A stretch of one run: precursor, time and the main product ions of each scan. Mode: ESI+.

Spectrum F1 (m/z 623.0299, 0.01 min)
{"mz_values": [331.9573, 351.9567, 393.9711, 413.9789, 455.9791, 475.9963, 477.9931, 540.0037, 558.0168, 623.0312],
 "intensity_values": [0.263, 0.231, 0.519, 0.373, 0.293, 0.353, 0.331, 0.965, 0.561, 1.000]}

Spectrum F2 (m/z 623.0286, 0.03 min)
{"mz_values": [245.9360, 331.9530, 415.9684, 455.9848, 475.9871, 477.9888, 540.0034, 541.0011, 558.0175, 623.0292],
 "intensity_values": [0.226, 0.220, 0.226, 0.190, 0.355, 0.268, 1.000, 0.223, 0.458, 0.656]}

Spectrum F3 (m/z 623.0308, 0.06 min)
{"mz_values": [289.9317, 290.9243, 331.9626, 393.9701, 415.9744, 475.9966, 477.9911, 540.0090, 558.0181, 623.0284],
 "intensity_values": [0.262, 0.350, 0.336, 0.334, 0.439, 0.456, 0.738, 0.911, 0.430, 1.000]}

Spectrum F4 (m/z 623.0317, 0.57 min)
{"mz_values": [351.9562, 393.9663, 413.9777, 455.9852, 475.9948, 477.9912, 540.0103, 540.0750, 558.0144, 623.0314],
 "intensity_values": [0.262, 0.276, 0.193, 0.241, 0.195, 0.425, 0.707, 0.250, 0.369, 1.000]}

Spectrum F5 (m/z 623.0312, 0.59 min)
{"mz_values": [247.9344, 353.9608, 393.9684, 455.9850, 475.9993, 477.9882, 540.0040, 541.0162, 558.0180, 623.0328],
 "intensity_values": [0.134, 0.146, 0.282, 0.150, 0.206, 0.393, 1.000, 0.150, 0.315, 0.929]}

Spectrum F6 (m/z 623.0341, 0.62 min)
{"mz_values": [289.9466, 290.9349, 415.9749, 455.9878, 475.9927, 477.9930, 540.0068, 541.0124, 558.0151, 623.0276],
 "intensity_values": [0.120, 0.158, 0.120, 0.274, 0.177, 0.217, 1.000, 0.131, 0.259, 0.992]}

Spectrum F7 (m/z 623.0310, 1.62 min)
{"mz_values": [289.9445, 331.9562, 393.9692, 415.9660, 455.9918, 475.9912, 477.9951, 540.0072, 558.0192, 623.0337],
 "intensity_values": [0.461, 0.365, 0.249, 0.375, 0.350, 0.365, 0.362, 0.928, 0.406, 1.000]}

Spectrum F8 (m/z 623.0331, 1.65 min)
{"mz_values": [331.9517, 352.9381, 393.9714, 413.9805, 455.9756, 477.9876, 540.0065, 541.0070, 558.0140, 623.0317],
 "intensity_values": [0.219, 0.215, 0.195, 0.340, 0.168, 0.633, 0.963, 0.193, 0.365, 1.000]}

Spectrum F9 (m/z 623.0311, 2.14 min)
{"mz_values": [329.9632, 413.9776, 415.9711, 455.9935, 475.9969, 477.9940, 540.0083, 541.0074, 558.0192, 623.0330],
 "intensity_values": [0.148, 0.219, 0.195, 0.208, 0.183, 0.470, 0.890, 0.193, 0.426, 1.000]}

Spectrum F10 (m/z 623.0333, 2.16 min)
{"mz_values": [290.9249, 351.9579, 393.9649, 415.9639, 457.9869, 475.9963, 477.9908, 540.0009, 558.0180, 623.0328],
 "intensity_values": [0.206, 0.279, 0.225, 0.210, 0.268, 0.326, 0.747, 0.751, 0.397, 1.000]}

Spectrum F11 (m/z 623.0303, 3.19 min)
{"mz_values": [229.0043, 373.8322, 393.9666, 437.9969, 477.9844, 540.0047, 540.0473, 541.0117, 558.0137, 623.0294],
 "intensity_values": [0.160, 0.135, 0.181, 0.160, 0.367, 1.000, 0.230, 0.210, 0.261, 0.977]}

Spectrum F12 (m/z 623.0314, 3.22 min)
{"mz_values": [249.1346, 351.9717, 393.9732, 413.9908, 455.9882, 475.9884, 477.9835, 540.0088, 558.0130, 623.0303],
 "intensity_values": [0.192, 0.216, 0.212, 0.169, 0.186, 0.269, 0.461, 0.973, 0.218, 1.000]}

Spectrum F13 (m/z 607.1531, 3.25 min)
{"mz_values": [279.0851, 301.0723, 302.0714, 303.0730, 323.0708, 371.0715, 378.1222, 389.0345, 415.0219, 456.1448],
 "intensity_values": [0.113, 1.000, 0.149, 0.203, 0.113, 0.141, 0.130, 0.119, 0.115, 0.132]}

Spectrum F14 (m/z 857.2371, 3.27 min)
{"mz_values": [211.0542, 241.3032, 279.1388, 301.0732, 302.0805, 304.0898, 365.0525, 539.9045, 597.0838, 661.2182],
 "intensity_values": [0.087, 0.123, 0.119, 1.000, 0.139, 0.087, 0.109, 0.090, 0.083, 0.111]}

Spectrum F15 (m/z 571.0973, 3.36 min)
{"mz_values": [209.0204, 293.0120, 293.1394, 301.0735, 302.0760, 303.0647, 311.0622, 314.8989, 448.8976, 478.9283],
 "intensity_values": [0.110, 0.291, 0.120, 1.000, 0.161, 0.285, 0.124, 0.109, 0.110, 0.110]}

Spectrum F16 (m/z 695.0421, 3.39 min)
{"mz_values": [156.0113, 271.0325, 272.0315, 273.0239, 274.0258, 578.9966, 580.0018, 581.0001, 597.0091, 598.0104],
 "intensity_values": [0.300, 1.000, 0.175, 0.077, 0.064, 0.253, 0.073, 0.056, 0.220, 0.174]}

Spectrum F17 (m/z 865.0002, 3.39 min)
{"mz_values": [129.1042, 141.0288, 271.0258, 293.0130, 540.4773, 579.0005, 594.9775, 596.9726, 616.9671, 635.6969],
 "intensity_values": [0.174, 0.153, 0.362, 0.278, 0.151, 0.228, 1.000, 0.445, 0.148, 0.155]}

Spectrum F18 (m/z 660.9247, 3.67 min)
{"mz_values": [106.0556, 156.0124, 157.0170, 285.0212, 392.9251, 487.9522, 622.9559, 623.9483, 624.9552, 658.3641],
 "intensity_values": [0.152, 1.000, 0.186, 0.182, 0.296, 0.210, 0.177, 0.216, 0.305, 0.175]}

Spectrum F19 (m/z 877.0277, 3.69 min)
{"mz_values": [213.9490, 285.0179, 306.0062, 307.0030, 307.0892, 308.0064, 308.9988, 310.0066, 310.9964, 325.0137],
 "intensity_values": [0.060, 0.080, 0.056, 1.000, 0.060, 0.253, 0.681, 0.080, 0.093, 0.112]}

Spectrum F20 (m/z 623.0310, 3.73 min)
{"mz_values": [246.9184, 331.9481, 413.9790, 455.9882, 457.9839, 475.9948, 477.9886, 540.0079, 558.0159, 623.0321],
 "intensity_values": [0.166, 0.188, 0.173, 0.320, 0.169, 0.370, 0.648, 1.000, 0.352, 0.995]}

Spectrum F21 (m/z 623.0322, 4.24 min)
{"mz_values": [310.9981, 351.9603, 393.9738, 395.9679, 475.9977, 477.9890, 478.9953, 540.0079, 558.0120, 623.0271],
 "intensity_values": [0.239, 0.255, 0.248, 0.251, 0.288, 0.661, 0.248, 0.736, 0.335, 1.000]}

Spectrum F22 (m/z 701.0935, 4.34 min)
{"mz_values": [333.0638, 334.0659, 335.0615, 355.0456, 356.0471, 356.1107, 357.0470, 385.0528, 391.0215, 447.9927],
 "intensity_values": [0.800, 0.156, 0.098, 1.000, 0.213, 0.038, 0.169, 0.048, 0.059, 0.041]}

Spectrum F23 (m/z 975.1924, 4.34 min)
{"mz_values": [333.0630, 334.0701, 355.0450, 356.0473, 357.0394, 667.1177, 687.0967],
 "intensity_values": [0.141, 0.031, 1.000, 0.168, 0.057, 0.034, 0.032]}

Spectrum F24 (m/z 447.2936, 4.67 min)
{"mz_values": [95.0836, 97.0259, 149.0268, 184.9896, 188.9716, 281.9056, 286.8938, 316.9199, 324.9859, 447.2914],
 "intensity_values": [0.137, 0.127, 0.123, 0.107, 0.103, 0.121, 0.105, 0.117, 0.103, 1.000]}

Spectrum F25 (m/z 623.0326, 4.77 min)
{"mz_values": [267.9415, 393.9652, 415.9697, 455.9887, 475.9886, 477.9912, 478.9785, 540.0049, 558.0131, 623.0344],
 "intensity_values": [0.210, 0.272, 0.306, 0.244, 0.407, 0.440, 0.194, 1.000, 0.361, 0.813]}

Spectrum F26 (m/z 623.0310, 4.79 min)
{"mz_values": [205.9822, 248.1266, 311.9438, 413.9748, 455.9896, 475.9911, 478.9801, 540.0014, 558.0247, 623.0278],
 "intensity_values": [0.179, 0.191, 0.158, 0.166, 0.417, 0.211, 0.183, 0.730, 0.260, 1.000]}

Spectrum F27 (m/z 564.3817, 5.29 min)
{"mz_values": [63.0243, 80.9478, 99.8838, 194.1187, 281.0283, 358.8312, 447.0166, 450.9760, 517.0344, 564.3823],
 "intensity_values": [0.395, 0.299, 0.315, 0.433, 0.353, 0.283, 0.315, 0.305, 0.315, 1.000]}

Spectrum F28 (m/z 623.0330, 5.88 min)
{"mz_values": [267.9418, 332.9574, 353.9624, 413.9939, 455.9902, 475.9982, 477.9935, 540.0072, 558.0130, 623.0339],
 "intensity_values": [0.198, 0.201, 0.297, 0.441, 0.214, 0.422, 0.406, 1.000, 0.436, 0.762]}

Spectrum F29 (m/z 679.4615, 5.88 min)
{"mz_values": [156.9599, 320.1129, 373.1759, 449.1126, 508.9010, 548.2557, 603.6157, 608.0976, 655.2467, 679.4621],
 "intensity_values": [0.136, 0.140, 0.123, 0.112, 0.127, 0.105, 0.132, 0.110, 0.107, 1.000]}

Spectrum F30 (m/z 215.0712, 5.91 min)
{"mz_values": [85.9667, 85.9999, 115.0537, 165.0662, 176.0829, 184.1138, 185.1297, 200.1108, 212.1092, 213.1116],
 "intensity_values": [0.302, 0.198, 0.244, 0.244, 0.213, 0.659, 0.217, 0.248, 1.000, 0.329]}

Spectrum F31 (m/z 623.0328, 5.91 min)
{"mz_values": [267.9452, 313.1320, 314.1345, 336.1179, 391.9877, 415.9732, 455.9913, 477.9882, 540.0076, 623.0349],
 "intensity_values": [0.196, 0.460, 0.297, 0.592, 0.177, 0.292, 0.231, 0.575, 1.000, 0.788]}

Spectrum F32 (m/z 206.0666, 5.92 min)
{"mz_values": [84.9972, 131.0018, 149.0602, 166.1021, 167.0206, 169.0201, 184.1117, 185.1249, 190.0828, 194.1273],
 "intensity_values": [0.849, 0.390, 0.370, 0.541, 0.555, 0.411, 1.000, 0.349, 0.370, 0.329]}

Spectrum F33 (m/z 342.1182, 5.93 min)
{"mz_values": [212.1081, 240.1017, 256.0954, 268.0964, 269.1015, 314.0838, 324.0509, 328.1008, 333.1136, 334.0993],
 "intensity_values": [0.158, 0.103, 0.117, 1.000, 0.285, 0.166, 0.119, 0.221, 0.242, 0.105]}

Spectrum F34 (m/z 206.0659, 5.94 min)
{"mz_values": [84.9615, 122.0657, 123.0890, 178.0720, 184.1099, 204.1748],
 "intensity_values": [0.219, 0.176, 0.183, 0.146, 1.000, 0.203]}

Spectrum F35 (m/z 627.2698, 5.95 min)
{"mz_values": [81.0713, 104.9917, 130.9334, 248.9907, 268.0988, 269.1023, 312.6876, 313.1306, 313.1820, 314.1349],
 "intensity_values": [0.071, 0.072, 0.086, 0.071, 1.000, 0.239, 0.074, 0.855, 0.081, 0.450]}

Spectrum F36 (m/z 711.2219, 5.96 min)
{"mz_values": [336.1199, 337.1241, 338.1244, 342.1128, 398.0903, 399.0956, 400.0963, 416.1023, 417.1033, 711.2254],
 "intensity_values": [0.682, 0.204, 0.059, 0.058, 1.000, 0.197, 0.141, 0.960, 0.279, 0.093]}

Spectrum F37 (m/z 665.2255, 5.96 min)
{"mz_values": [129.1020, 326.9562, 336.1198, 337.1264, 352.0946, 353.0989, 354.0980, 408.0903, 463.0020, 518.0117],
 "intensity_values": [0.072, 0.070, 0.096, 0.073, 1.000, 0.242, 0.117, 0.064, 0.067, 0.063]}

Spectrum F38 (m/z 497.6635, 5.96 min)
{"mz_values": [143.0712, 268.0988, 269.0985, 327.0846, 328.0858, 341.0977, 342.1027, 343.0915, 371.0821, 386.0643],
 "intensity_values": [0.167, 0.445, 0.237, 0.268, 0.172, 1.000, 0.270, 0.184, 0.165, 0.177]}

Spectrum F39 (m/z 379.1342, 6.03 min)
{"mz_values": [115.0429, 189.0890, 250.9579, 328.1075, 333.1122, 334.1115, 336.1196, 337.1252, 338.1195, 339.1355],
 "intensity_values": [0.085, 0.103, 0.093, 0.099, 0.240, 0.083, 1.000, 0.409, 0.116, 0.083]}

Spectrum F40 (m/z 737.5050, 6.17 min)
{"mz_values": [149.0092, 184.0688, 185.0735, 251.9922, 382.4023, 441.8711, 457.0504, 644.0096, 644.0750, 737.5024],
 "intensity_values": [0.125, 0.173, 0.107, 0.099, 0.097, 0.096, 0.099, 0.173, 0.107, 1.000]}

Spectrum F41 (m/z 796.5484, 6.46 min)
{"mz_values": [175.1425, 214.9740, 222.0110, 287.2006, 372.1746, 506.2711, 651.5176, 706.7332, 777.0959, 796.5462],
 "intensity_values": [0.142, 0.151, 0.142, 0.166, 0.208, 0.175, 0.169, 0.145, 0.154, 1.000]}

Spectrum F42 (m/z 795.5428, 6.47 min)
{"mz_values": [160.9193, 180.0643, 262.1651, 262.9027, 420.8172, 477.1595, 499.0686, 706.9544, 715.1332, 795.5446],
 "intensity_values": [0.112, 0.156, 0.120, 0.120, 0.120, 0.116, 0.125, 0.106, 0.127, 1.000]}

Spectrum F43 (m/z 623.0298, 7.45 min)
{"mz_values": [351.9567, 372.9645, 393.9702, 415.9651, 455.9905, 475.9958, 477.9909, 540.0056, 558.0131, 623.0305],
 "intensity_values": [0.329, 0.338, 0.666, 0.346, 0.496, 0.974, 0.500, 0.761, 0.534, 1.000]}

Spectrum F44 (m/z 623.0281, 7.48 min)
{"mz_values": [87.9929, 264.9695, 290.9332, 393.9733, 413.9639, 477.9931, 540.0012, 540.9961, 558.0170, 623.0337],
 "intensity_values": [0.309, 0.270, 0.406, 0.367, 0.263, 0.649, 1.000, 0.355, 0.348, 0.877]}

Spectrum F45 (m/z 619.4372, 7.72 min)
{"mz_values": [256.8144, 335.1080, 413.9721, 415.9664, 475.9954, 477.9932, 540.0110, 558.0184, 558.1249, 619.4346],
 "intensity_values": [0.320, 0.257, 0.361, 0.527, 0.365, 0.261, 1.000, 0.523, 0.270, 0.801]}

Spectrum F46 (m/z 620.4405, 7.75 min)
{"mz_values": [125.9972, 232.9835, 311.9498, 331.9609, 350.0485, 415.9763, 475.9856, 477.9817, 540.0060, 541.0046],
 "intensity_values": [0.266, 0.234, 0.248, 0.259, 0.310, 0.321, 0.372, 0.434, 1.000, 0.328]}

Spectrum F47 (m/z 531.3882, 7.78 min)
{"mz_values": [115.0964, 165.0510, 196.1073, 215.1724, 216.0948, 382.6905, 440.9862, 481.5168, 492.7173, 531.3862],
 "intensity_values": [0.144, 0.098, 0.111, 0.096, 0.100, 0.115, 0.092, 0.088, 0.086, 1.000]}

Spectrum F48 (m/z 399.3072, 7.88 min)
{"mz_values": [82.9452, 109.1069, 125.9638, 184.0769, 184.0957, 196.0262, 213.0545, 265.2673, 296.2927, 399.3098],
 "intensity_values": [0.119, 0.150, 0.123, 0.101, 0.089, 0.087, 0.112, 0.128, 0.089, 1.000]}

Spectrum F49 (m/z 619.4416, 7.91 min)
{"mz_values": [119.0818, 217.1300, 225.1196, 264.2677, 380.7865, 393.9682, 477.9863, 540.0086, 558.0160, 619.4453],
 "intensity_values": [0.408, 0.510, 0.483, 0.673, 0.558, 0.544, 0.463, 1.000, 0.789, 0.905]}

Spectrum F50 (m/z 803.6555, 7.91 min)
{"mz_values": [124.1254, 184.0733, 185.0733, 282.2727, 353.8110, 465.0829, 628.9341, 661.6014, 661.6411, 777.5159],
 "intensity_values": [0.138, 1.000, 0.122, 0.096, 0.128, 0.122, 0.112, 0.116, 0.116, 0.100]}

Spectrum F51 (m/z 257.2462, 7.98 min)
{"mz_values": [108.0567, 129.0590, 130.0667, 146.0601, 147.0700, 159.0636, 175.0629, 186.0535, 188.0690, 215.1223],
 "intensity_values": [0.117, 0.146, 0.190, 0.190, 0.248, 0.144, 1.000, 0.200, 0.450, 0.150]}

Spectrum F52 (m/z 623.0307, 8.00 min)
{"mz_values": [242.2863, 331.9544, 393.9698, 456.0016, 519.9905, 538.0127, 540.0063, 541.0164, 558.0131, 623.0302],
 "intensity_values": [0.312, 0.417, 0.320, 0.303, 0.405, 0.295, 0.809, 0.409, 0.635, 1.000]}

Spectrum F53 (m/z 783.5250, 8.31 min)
{"mz_values": [97.9917, 101.0974, 117.0902, 184.0738, 186.0807, 337.2767, 542.4794, 554.3651, 622.5497, 725.5474],
 "intensity_values": [0.138, 0.144, 0.138, 1.000, 0.153, 0.144, 0.156, 0.151, 0.133, 0.147]}

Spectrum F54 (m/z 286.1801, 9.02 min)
{"mz_values": [134.0658, 146.0608, 174.8951, 175.0629, 184.0714, 186.0548, 187.0518, 188.0687, 230.1243, 286.1772],
 "intensity_values": [0.168, 0.331, 0.180, 0.790, 0.216, 1.000, 0.206, 0.529, 0.170, 0.542]}

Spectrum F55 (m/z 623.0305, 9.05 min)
{"mz_values": [101.0633, 264.2690, 265.2735, 393.9629, 415.9696, 477.9798, 538.0354, 540.0059, 620.7204, 623.0315],
 "intensity_values": [0.371, 0.792, 0.477, 0.426, 0.635, 0.447, 0.503, 0.975, 0.355, 1.000]}

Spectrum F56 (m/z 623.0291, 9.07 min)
{"mz_values": [135.1197, 207.0220, 264.2708, 393.9613, 455.9848, 475.9859, 477.9908, 540.0113, 620.3682, 623.0237],
 "intensity_values": [0.269, 0.235, 0.342, 0.324, 0.369, 0.342, 0.314, 1.000, 0.265, 0.872]}

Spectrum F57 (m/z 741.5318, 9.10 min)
{"mz_values": [120.9682, 164.0094, 184.0730, 577.5275, 602.5354, 603.5355, 604.5287, 697.4725, 738.4907, 741.5422],
 "intensity_values": [0.313, 0.789, 0.317, 0.408, 0.222, 1.000, 0.479, 0.243, 0.277, 0.240]}

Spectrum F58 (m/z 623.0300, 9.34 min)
{"mz_values": [264.2688, 265.2695, 393.9666, 455.9893, 475.9921, 477.9886, 540.0098, 558.0054, 619.3893, 623.0355],
 "intensity_values": [0.505, 0.352, 0.349, 0.317, 0.324, 0.432, 1.000, 0.334, 0.334, 0.838]}

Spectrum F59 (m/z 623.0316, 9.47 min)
{"mz_values": [264.2678, 265.2695, 311.2936, 393.9664, 413.9805, 475.9988, 477.9886, 540.0101, 558.0181, 623.0277],
 "intensity_values": [0.646, 0.503, 0.531, 0.426, 0.507, 0.679, 0.450, 0.584, 0.507, 1.000]}

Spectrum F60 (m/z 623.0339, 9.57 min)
{"mz_values": [103.0073, 264.2693, 287.9559, 349.9600, 351.9656, 477.9956, 540.0057, 541.0034, 554.7173, 623.0315],
 "intensity_values": [0.255, 1.000, 0.272, 0.248, 0.316, 0.364, 0.293, 0.275, 0.248, 0.755]}

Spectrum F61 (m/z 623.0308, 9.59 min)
{"mz_values": [228.9751, 264.2697, 413.9773, 457.0044, 475.9969, 477.9850, 540.0141, 558.0177, 620.9105, 623.0303],
 "intensity_values": [0.400, 0.644, 0.328, 0.300, 0.416, 0.300, 1.000, 0.684, 0.292, 0.632]}

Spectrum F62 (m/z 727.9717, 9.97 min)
{"mz_values": [87.0472, 184.0748, 200.1211, 229.1417, 258.1649, 589.5162, 591.5269, 685.4342, 686.4351, 727.9665],
 "intensity_values": [0.413, 0.784, 0.432, 0.318, 0.357, 1.000, 0.362, 0.708, 0.364, 0.500]}

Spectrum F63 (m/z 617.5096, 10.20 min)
{"mz_values": [233.1776, 245.9292, 279.1820, 282.2711, 339.3021, 352.2648, 378.3661, 537.1783, 615.5807, 617.5187],
 "intensity_values": [0.471, 0.421, 0.457, 0.428, 0.514, 0.536, 0.443, 0.486, 1.000, 0.471]}

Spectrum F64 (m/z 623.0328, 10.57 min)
{"mz_values": [264.2712, 282.2860, 353.9571, 477.8546, 477.9854, 540.0038, 558.0126, 620.3661, 620.4264, 623.0328],
 "intensity_values": [1.000, 0.512, 0.392, 0.369, 0.465, 0.991, 0.493, 0.604, 0.456, 0.682]}

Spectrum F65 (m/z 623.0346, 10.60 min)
{"mz_values": [203.9649, 264.2687, 265.2664, 340.3586, 415.9727, 475.9923, 477.9909, 540.0027, 558.0132, 620.3691],
 "intensity_values": [0.541, 0.641, 0.641, 0.446, 0.736, 0.528, 0.585, 1.000, 0.522, 0.786]}

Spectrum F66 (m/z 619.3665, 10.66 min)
{"mz_values": [119.0882, 262.2745, 264.2705, 265.2621, 414.3181, 487.3041, 602.6538, 616.5792, 617.5131, 619.3656],
 "intensity_values": [0.231, 0.210, 0.221, 0.193, 0.262, 0.241, 0.197, 0.297, 1.000, 0.597]}

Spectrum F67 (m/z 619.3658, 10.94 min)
{"mz_values": [264.2671, 372.0284, 457.0075, 540.0062, 558.0090, 573.3918, 617.4536, 617.5056, 617.5538, 619.3691],
 "intensity_values": [0.457, 0.201, 0.198, 0.523, 0.234, 0.223, 0.192, 0.223, 0.270, 1.000]}

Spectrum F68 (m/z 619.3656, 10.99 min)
{"mz_values": [264.2720, 268.3353, 333.9624, 393.9964, 539.9974, 617.5040, 617.5592, 617.5776, 617.8362, 619.3632],
 "intensity_values": [0.500, 0.286, 0.290, 0.248, 0.412, 0.427, 0.298, 0.279, 0.248, 1.000]}

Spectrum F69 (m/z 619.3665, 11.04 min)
{"mz_values": [139.1468, 264.2699, 393.9620, 477.9825, 540.0049, 541.0002, 617.5164, 617.5623, 617.5940, 619.3641],
 "intensity_values": [0.290, 0.666, 0.327, 0.311, 0.584, 0.274, 0.319, 0.274, 0.472, 1.000]}

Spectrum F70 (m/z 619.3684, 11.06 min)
{"mz_values": [187.9431, 264.3200, 297.2349, 363.3084, 475.9843, 540.0063, 573.3807, 616.5792, 617.4004, 619.3652],
 "intensity_values": [0.360, 0.277, 0.257, 0.281, 0.285, 0.368, 0.300, 0.399, 0.308, 1.000]}

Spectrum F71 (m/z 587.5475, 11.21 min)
{"mz_values": [286.2573, 329.2889, 346.2019, 359.2078, 416.2537, 417.2520, 445.0012, 535.3364, 567.6271, 587.5477],
 "intensity_values": [0.162, 0.172, 0.126, 0.129, 0.143, 0.134, 0.134, 0.136, 0.155, 1.000]}

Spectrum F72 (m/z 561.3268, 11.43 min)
{"mz_values": [264.2686, 282.2906, 282.3305, 308.2927, 357.1854, 515.3253, 516.3120, 559.3859, 559.5169, 561.3223],
 "intensity_values": [0.109, 0.206, 0.134, 0.128, 0.109, 0.117, 0.105, 0.415, 0.443, 1.000]}

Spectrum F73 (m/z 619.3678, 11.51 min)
{"mz_values": [216.9256, 249.8985, 252.1945, 262.2578, 265.2710, 477.9873, 535.2969, 540.0064, 573.3477, 619.3636],
 "intensity_values": [0.170, 0.159, 0.170, 0.274, 0.196, 0.190, 0.176, 0.209, 0.173, 1.000]}

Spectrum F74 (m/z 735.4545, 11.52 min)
{"mz_values": [164.0074, 184.0743, 185.0804, 575.4951, 591.5417, 592.5433, 615.4971, 616.5019, 695.4592, 735.4620],
 "intensity_values": [0.259, 1.000, 0.159, 0.161, 0.137, 0.143, 0.139, 0.171, 0.206, 0.527]}

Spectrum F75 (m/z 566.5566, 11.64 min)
{"mz_values": [90.9768, 170.1948, 230.9817, 264.2645, 281.2979, 282.2757, 284.2863, 299.3082, 310.3081, 311.3115],
 "intensity_values": [0.204, 0.216, 0.204, 0.639, 0.380, 1.000, 0.262, 0.191, 0.250, 0.250]}

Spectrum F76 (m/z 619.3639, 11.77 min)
{"mz_values": [181.0098, 262.2520, 264.2704, 335.1735, 477.9825, 540.0042, 573.3587, 594.9099, 617.4959, 619.3594],
 "intensity_values": [0.193, 0.291, 0.282, 0.222, 0.239, 0.300, 0.205, 0.225, 0.236, 1.000]}

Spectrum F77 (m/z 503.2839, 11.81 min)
{"mz_values": [163.9545, 200.0630, 227.0747, 247.0905, 323.1932, 371.1589, 447.1434, 458.2887, 501.3527, 503.2817],
 "intensity_values": [0.102, 0.119, 0.108, 0.096, 0.093, 0.102, 0.093, 0.147, 0.163, 1.000]}

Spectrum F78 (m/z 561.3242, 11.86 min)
{"mz_values": [80.9515, 90.9771, 208.8884, 299.3150, 309.3260, 330.8427, 515.3137, 559.3833, 559.5160, 561.3257],
 "intensity_values": [0.128, 0.132, 0.142, 0.185, 0.166, 0.130, 0.247, 1.000, 0.256, 0.608]}

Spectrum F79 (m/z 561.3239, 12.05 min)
{"mz_values": [179.1161, 310.3078, 329.1528, 445.3128, 515.3251, 516.3893, 538.5253, 559.3815, 559.5191, 561.3289],
 "intensity_values": [0.176, 0.190, 0.150, 0.170, 0.363, 0.193, 0.202, 0.349, 0.377, 1.000]}

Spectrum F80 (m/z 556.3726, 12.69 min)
{"mz_values": [100.1129, 177.1111, 203.1288, 216.9277, 222.9725, 226.9456, 239.1539, 284.2849, 328.9844, 538.4441],
 "intensity_values": [0.938, 0.969, 0.954, 1.000, 0.908, 0.877, 1.000, 0.938, 1.000, 0.846]}

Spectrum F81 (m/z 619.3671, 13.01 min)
{"mz_values": [250.2720, 264.2656, 282.2793, 415.2288, 526.5520, 615.5862, 616.5815, 617.4119, 617.5725, 619.3633],
 "intensity_values": [0.138, 0.328, 0.183, 0.126, 0.140, 0.124, 0.185, 0.185, 0.135, 1.000]}

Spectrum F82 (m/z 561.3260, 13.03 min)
{"mz_values": [242.2925, 254.9797, 296.2859, 309.3338, 357.1619, 438.1890, 515.3251, 559.3795, 559.5143, 561.3226],
 "intensity_values": [0.141, 0.170, 0.143, 0.161, 0.163, 0.157, 0.302, 0.373, 0.382, 1.000]}

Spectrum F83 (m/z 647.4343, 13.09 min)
{"mz_values": [87.0426, 218.9251, 252.2700, 252.3139, 252.7846, 264.2683, 265.2720, 266.2727, 282.2802, 647.4412],
 "intensity_values": [0.123, 0.133, 0.170, 0.114, 0.144, 1.000, 0.210, 0.117, 0.193, 0.369]}

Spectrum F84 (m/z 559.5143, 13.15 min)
{"mz_values": [133.0847, 140.9556, 216.9208, 226.9524, 283.1114, 293.7418, 515.3316, 557.5093, 557.8050, 559.5151],
 "intensity_values": [0.120, 0.131, 0.115, 0.111, 0.120, 0.160, 0.165, 0.113, 0.126, 1.000]}

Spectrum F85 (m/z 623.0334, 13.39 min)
{"mz_values": [331.9523, 393.9719, 409.6535, 413.9711, 455.9871, 475.9947, 477.9870, 540.0038, 558.0194, 623.0306],
 "intensity_values": [0.202, 0.202, 0.172, 0.190, 0.211, 0.422, 0.227, 1.000, 0.177, 0.619]}

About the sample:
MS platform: maXis
Preparation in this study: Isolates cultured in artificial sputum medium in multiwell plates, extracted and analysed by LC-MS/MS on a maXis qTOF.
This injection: run type: pooled QC
Data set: CF Strains ASM Media
